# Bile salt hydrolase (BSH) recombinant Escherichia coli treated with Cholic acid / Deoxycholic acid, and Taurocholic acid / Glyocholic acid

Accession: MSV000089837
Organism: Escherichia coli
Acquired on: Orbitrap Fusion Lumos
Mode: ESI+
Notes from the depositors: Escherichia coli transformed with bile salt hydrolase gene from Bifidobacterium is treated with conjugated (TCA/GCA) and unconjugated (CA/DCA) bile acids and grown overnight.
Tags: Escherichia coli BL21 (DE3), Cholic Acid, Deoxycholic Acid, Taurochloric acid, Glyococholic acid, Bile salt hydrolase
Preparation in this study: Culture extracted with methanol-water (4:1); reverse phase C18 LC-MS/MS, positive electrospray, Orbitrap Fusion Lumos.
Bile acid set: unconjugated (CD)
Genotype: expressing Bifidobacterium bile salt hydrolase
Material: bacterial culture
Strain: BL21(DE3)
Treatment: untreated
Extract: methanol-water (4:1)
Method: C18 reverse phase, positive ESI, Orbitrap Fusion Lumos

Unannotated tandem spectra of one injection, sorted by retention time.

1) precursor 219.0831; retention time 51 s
{{62.982, 7}, {86.993, 6}, {159.050, 51}, {177.061, 28}, {202.056, 4}, {219.083, 100}}

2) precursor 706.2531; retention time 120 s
{{84.045, 11}, {87.056, 8}, {102.055, 8}, {141.067, 9}, {159.077, 16}, {187.072, 10}, {226.083, 6}, {241.083, 8}, {244.094, 14}, {259.094, 10}, {301.116, 13}, {373.138, 7}, {413.133, 7}, {430.159, 31}, {518.249, 26}, {520.192, 7}, {541.192, 7}, {542.176, 8}, {559.203, 32}, {688.246, 8}, {689.230, 9}, {706.256, 100}}

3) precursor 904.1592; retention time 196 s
{{332.145, 5}, {405.122, 4}, {552.140, 4}, {561.022, 4}, {577.171, 24}, {595.181, 16}, {607.181, 4}, {625.191, 6}, {680.173, 9}, {698.181, 3}, {710.184, 16}, {728.195, 100}}

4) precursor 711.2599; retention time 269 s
{{139.087, 22}, {167.082, 35}, {199.109, 14}, {227.104, 27}, {244.130, 17}, {250.120, 8}, {296.126, 69}, {321.157, 38}, {326.173, 9}, {344.183, 61}, {349.153, 28}, {413.205, 73}, {478.196, 39}, {511.183, 11}, {576.174, 25}, {577.265, 11}, {594.184, 10}, {595.276, 96}, {613.286, 68}, {675.243, 8}, {693.253, 21}, {711.264, 100}}

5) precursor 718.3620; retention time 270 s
{{86.097, 13}, {116.071, 7}, {171.114, 17}, {181.098, 43}, {199.109, 28}, {201.088, 7}, {215.140, 7}, {243.135, 13}, {294.183, 23}, {312.193, 12}, {332.183, 8}, {369.179, 18}, {387.190, 7}, {441.237, 19}, {464.253, 10}, {482.264, 52}, {500.274, 37}, {530.285, 100}, {611.307, 14}, {629.318, 25}, {700.355, 15}, {718.366, 64}}

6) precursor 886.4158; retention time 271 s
{{126.055, 4}, {195.113, 6}, {199.108, 9}, {227.103, 13}, {296.124, 4}, {296.161, 4}, {324.155, 23}, {340.187, 5}, {409.245, 8}, {437.240, 12}, {522.220, 7}, {551.283, 7}, {569.293, 4}, {573.288, 7}, {635.304, 10}, {653.314, 22}, {670.341, 100}, {767.357, 7}, {850.394, 5}, {851.379, 4}, {868.405, 7}, {886.416, 96}}

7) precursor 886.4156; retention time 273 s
{{195.113, 8}, {199.108, 11}, {227.103, 14}, {228.106, 7}, {324.155, 17}, {325.159, 17}, {326.161, 7}, {410.248, 5}, {438.243, 9}, {575.294, 5}, {636.306, 6}, {637.309, 10}, {654.318, 10}, {655.320, 22}, {670.341, 19}, {671.343, 42}, {672.346, 100}, {769.362, 10}, {852.400, 11}, {853.385, 5}, {870.409, 10}, {871.394, 7}}

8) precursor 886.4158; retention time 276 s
{{195.113, 6}, {199.108, 8}, {227.103, 10}, {296.124, 4}, {296.161, 4}, {324.155, 21}, {340.187, 4}, {409.245, 7}, {437.240, 11}, {522.220, 8}, {551.283, 7}, {569.293, 3}, {573.288, 6}, {635.304, 10}, {653.314, 21}, {670.341, 100}, {767.357, 6}, {850.395, 5}, {851.378, 3}, {868.405, 7}, {869.388, 3}, {886.416, 92}}

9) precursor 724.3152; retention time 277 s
{{120.081, 25}, {157.098, 10}, {167.082, 14}, {171.077, 7}, {185.093, 17}, {207.114, 10}, {217.083, 18}, {235.109, 8}, {253.120, 14}, {288.120, 9}, {314.152, 11}, {322.141, 5}, {332.162, 7}, {419.195, 6}, {437.205, 99}, {472.206, 8}, {508.243, 20}, {583.255, 5}, {601.265, 21}, {619.276, 36}, {706.308, 11}, {724.319, 100}}

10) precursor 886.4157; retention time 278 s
{{126.055, 3}, {195.113, 7}, {199.108, 9}, {227.103, 13}, {296.124, 4}, {296.160, 5}, {324.155, 22}, {340.187, 5}, {409.245, 9}, {437.239, 12}, {522.219, 7}, {551.282, 8}, {573.288, 7}, {635.303, 11}, {653.314, 21}, {670.340, 100}, {767.357, 7}, {850.394, 5}, {851.377, 3}, {868.404, 7}, {869.388, 3}, {886.415, 93}}

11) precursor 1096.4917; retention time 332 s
{{226.082, 11}, {229.155, 9}, {241.082, 13}, {243.109, 10}, {258.108, 7}, {337.114, 10}, {339.203, 10}, {354.141, 8}, {357.213, 15}, {369.141, 20}, {386.167, 10}, {465.173, 7}, {466.157, 10}, {483.184, 22}, {500.210, 17}, {594.216, 14}, {611.242, 72}, {723.258, 20}, {740.285, 100}, {757.311, 14}, {851.317, 28}, {868.344, 68}}

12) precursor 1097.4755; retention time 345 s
{{229.155, 16}, {241.082, 16}, {244.093, 16}, {258.108, 9}, {339.203, 11}, {355.125, 12}, {357.213, 17}, {369.141, 31}, {372.151, 8}, {373.135, 8}, {466.157, 9}, {484.167, 26}, {501.194, 28}, {594.216, 8}, {612.226, 65}, {629.253, 13}, {723.258, 13}, {741.268, 100}, {758.295, 15}, {851.317, 16}, {852.301, 9}, {869.328, 81}}
